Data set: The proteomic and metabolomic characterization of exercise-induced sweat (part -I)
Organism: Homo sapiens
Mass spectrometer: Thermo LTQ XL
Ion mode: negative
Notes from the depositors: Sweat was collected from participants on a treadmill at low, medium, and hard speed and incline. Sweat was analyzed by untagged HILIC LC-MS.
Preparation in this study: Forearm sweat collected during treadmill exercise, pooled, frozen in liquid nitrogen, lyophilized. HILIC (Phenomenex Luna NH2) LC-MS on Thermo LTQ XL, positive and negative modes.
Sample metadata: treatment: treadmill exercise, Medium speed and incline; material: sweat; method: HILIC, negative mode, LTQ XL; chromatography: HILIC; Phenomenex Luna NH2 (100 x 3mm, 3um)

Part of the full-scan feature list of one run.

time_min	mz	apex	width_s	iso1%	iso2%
10.62	145.052	2.8e4	2	-	-
10.67	107.045	4.1e4	4	-	-
10.67	120.057	2.4e4	2	-	-
10.68	175.960	8.0e4	9	-	-
10.69	146.962	7.6e4	10	-	-
10.69	130.967	4.3e4	10	-	-
10.69	174.957	1.9e6	14	-	-
10.70	304.915	1.1e5	9	-	-
10.70	145.052	2.3e4	1	-	-
10.72	178.950	4.5e4	9	-	-
10.74	129.056	2.5e4	5	-	-
10.77	242.944	3.0e4	8	-	-
10.77	176.959	3.3e4	3	-	-
10.78	145.053	2.7e4	6	-	-
10.78	170.834	2.5e4	6	-	-
10.83	120.057	2.7e4	3	-	-
10.84	129.056	2.7e4	3	-	-
10.84	114.020	3.2e4	2	-	-
10.87	178.949	2.9e4	2	-	-
10.90	114.020	2.6e4	4	-	-
10.90	122.037	2.8e4	10	-	-
10.91	186.812	2.6e4	2	-	-
10.93	178.949	2.7e4	3	-	-
10.93	129.056	2.7e4	7	-	-
10.95	135.031	3.0e4	12	-	-
10.95	186.805	2.8e4	1	-	-
10.96	120.058	2.3e4	1	-	-
10.96	145.052	2.3e4	6	-	-
11.02	107.045	4.7e4	7	-	-
11.03	111.021	2.1e4	3	-	-
11.05	114.020	2.4e4	6	-	-
11.06	109.041	6.6e4	6	-	-
11.06	125.036	2.2e4	2	-	-
11.07	135.031	3.0e4	38	-	-
11.08	186.801	2.2e4	3	-	-
11.09	114.020	2.4e4	3	-	-
11.12	120.057	2.4e4	4	-	-
11.14	186.810	2.5e4	2	-	-
11.16	125.036	2.0e4	2	-	-
11.19	122.037	3.4e4	5	-	-
11.19	186.816	2.3e4	2	-	-
11.19	108.021	2.2e4	2	-	-
11.20	129.056	2.3e4	15	-	-
11.21	106.042	7.1e5	83	-	-
11.21	134.037	4.0e4	4	-	-
11.21	120.057	2.7e4	5	-	-
11.22	114.020	2.7e4	6	-	-
11.22	118.051	2.2e4	2	-	-
11.26	128.960	5.3e4	8	-	-
11.28	111.021	2.3e4	9	-	-
11.30	145.053	2.7e4	6	-	-
11.31	107.037	2.3e4	3	-	-
11.32	123.020	2.1e4	5	-	-
11.33	120.058	2.2e4	3	-	-
11.36	186.800	2.5e4	3	-	-
11.37	107.045	3.4e4	15	-	-
11.37	148.052	2.1e4	4	-	-
11.39	136.052	5.1e4	11	-	-
11.39	107.026	4.7e4	19	-	-
11.39	122.037	2.5e4	4	-	-
11.42	114.020	3.1e4	24	-	-
11.42	186.815	2.2e4	4	-	-
11.48	129.056	2.5e4	5	-	-
11.49	111.020	2.2e4	2	-	-
11.49	145.053	3.1e4	14	-	-
11.49	122.037	2.5e4	11	-	-
11.49	129.032	2.1e4	2	-	-
11.52	104.036	3.7e4	14	-	-
11.64	120.057	2.4e4	7	-	-
11.64	128.036	2.2e4	5	-	-
11.65	122.037	2.6e4	2	-	-
11.67	104.036	4.3e4	4	-	-
11.68	122.037	2.2e4	3	-	-
11.68	186.803	2.1e4	2	-	-
11.76	134.037	3.6e4	8	-	-
11.76	114.020	2.9e4	6	-	-
11.76	120.057	2.1e4	2	-	-
11.81	135.031	2.7e4	7	-	-
11.84	129.056	2.1e4	10	-	-
11.85	186.809	2.6e4	3	-	-
11.86	122.037	2.6e4	5	-	-
11.87	145.052	2.4e4	4	-	-
11.89	186.812	2.2e4	1	-	-
11.94	107.045	2.5e4	1	-	-
11.97	107.026	2.5e4	17	-	-
11.98	135.030	2.2e4	5	-	-
12.01	107.045	2.2e4	7	-	-
12.15	136.052	2.5e4	6	-	-
12.16	104.036	4.1e4	5	-	-
12.17	186.811	2.9e4	3	-	-
12.27	186.798	2.4e4	1	-	-
12.28	109.041	2.4e4	2	-	-
12.34	121.030	3.5e4	13	-	-
12.35	100.961	2.5e4	12	-	-
12.44	109.041	2.3e4	4	-	-
12.47	186.807	2.3e4	2	-	-
12.58	140.987	2.0e4	2	-	-
12.61	104.036	3.2e4	16	-	-
12.71	140.987	2.6e4	8	-	-
12.75	186.809	2.3e4	2	-	-
12.82	104.036	3.3e4	8	-	-
12.89	135.031	3.4e4	49	-	-
13.01	135.030	3.5e4	6	-	-
13.02	186.809	2.5e4	1	-	-
13.04	140.987	3.2e4	5	-	-
13.05	186.817	3.0e4	1	-	-
13.12	128.960	2.7e4	3	-	-
13.15	128.960	2.1e4	1	-	-
13.18	135.031	2.8e4	7	-	-
13.19	186.808	3.1e4	2	-	-
13.26	104.036	2.4e4	3	-	-
13.30	135.030	4.3e4	13	-	-
13.31	128.960	3.2e4	11	-	-
13.32	104.036	2.7e4	6	-	-
13.32	186.812	2.2e4	2	-	-
13.41	121.030	3.1e4	26	-	-
13.43	104.036	2.4e4	2	-	-
13.43	128.960	2.6e4	2	-	-
13.46	128.960	2.3e4	2	-	-
13.49	140.986	3.2e4	2	-	-
13.54	186.802	2.6e4	2	-	-
13.54	257.070	2.2e4	3	-	-
13.56	121.030	2.6e4	3	-	-
13.56	137.010	2.2e4	2	-	-
13.62	135.030	3.6e4	9	-	-
13.63	140.987	2.5e4	4	-	-
13.63	128.960	2.4e4	1	-	-
13.66	104.036	2.2e4	2	-	-
13.67	257.070	3.2e4	3	-	-
13.68	128.960	3.2e4	2	-	-
13.70	121.030	2.7e4	7	-	-
13.73	135.030	3.6e4	11	-	-
13.73	104.035	2.2e4	1	-	-
13.74	186.809	3.3e4	2	-	-
13.78	128.960	3.2e4	6	-	-
13.78	129.056	5.0e4	28	-	-
13.83	186.802	3.0e4	3	-	-
13.83	104.036	2.7e4	2	-	-
13.86	121.030	2.7e4	3	-	-
13.89	135.030	3.7e4	2	-	-
13.89	257.071	3.4e4	3	-	-
13.89	128.960	3.1e4	2	-	-
13.90	104.036	2.3e4	2	-	-
13.90	115.040	2.2e4	1	-	-
13.95	257.069	2.8e4	2	-	-
13.98	257.071	3.0e4	1	-	-
13.99	128.960	3.1e4	6	-	-
14.01	121.030	2.3e4	2	-	-
14.03	166.015	2.4e4	2	-	-
14.05	135.031	4.1e4	10	-	-
14.06	106.042	1.2e5	3	-	-
14.08	257.070	3.0e4	3	-	-
14.10	166.016	2.1e4	2	-	-
14.11	128.961	2.5e4	2	-	-
14.14	257.072	3.2e4	4	-	-
14.18	186.810	3.1e4	1	-	-
14.20	135.030	3.5e4	7	-	-
14.20	121.030	2.6e4	2	-	-
14.23	257.070	3.7e4	11	-	-
14.28	166.015	2.4e4	2	-	-
14.32	186.804	3.6e4	2	-	-
14.33	100.961	7.6e4	82	-	-
14.33	128.960	3.5e4	13	-	-
14.36	186.791	2.9e4	2	-	-
14.40	135.031	4.4e4	9	-	-
14.43	186.813	3.8e4	4	-	-
14.45	166.015	2.4e4	4	-	-
14.48	137.010	2.9e4	3	-	-
14.49	128.036	3.4e4	1	-	-
14.49	186.798	3.7e4	3	-	-
14.52	186.811	2.8e4	2	-	-
14.53	115.040	2.8e4	2	-	-
14.54	186.794	2.6e4	2	-	-
14.61	247.042	2.6e4	3	-	-
14.66	186.788	2.5e4	2	-	-
14.72	186.808	3.1e4	4	-	-
14.73	135.030	3.1e4	7	-	-
14.74	121.030	2.4e4	2	-	-
14.76	166.015	2.9e4	4	-	-
14.84	135.031	3.1e4	3	-	-
14.87	186.800	3.6e4	3	-	-
14.88	186.826	4.1e4	1	-	-
14.89	121.030	2.5e4	2	-	-
14.89	135.030	4.0e4	2	-	-
14.91	257.071	4.8e4	23	-	-
14.94	128.960	3.1e4	4	-	-
14.96	166.016	2.8e4	2	-	-
14.99	186.801	3.0e4	2	-	-
15.01	135.031	3.4e4	3	-	-
15.02	121.030	2.5e4	3	-	-
15.05	137.009	2.6e4	2	-	-
15.10	128.036	2.9e4	3	-	-
15.11	193.055	2.6e4	2	-	-
15.13	257.070	4.7e4	24	-	-
15.20	135.030	3.1e4	3	-	-
15.21	193.055	2.5e4	4	-	-
15.23	121.030	2.7e4	4	-	-
15.31	186.785	2.8e4	3	-	-
15.31	247.041	2.3e4	2	-	-
15.33	128.960	3.3e4	8	-	-
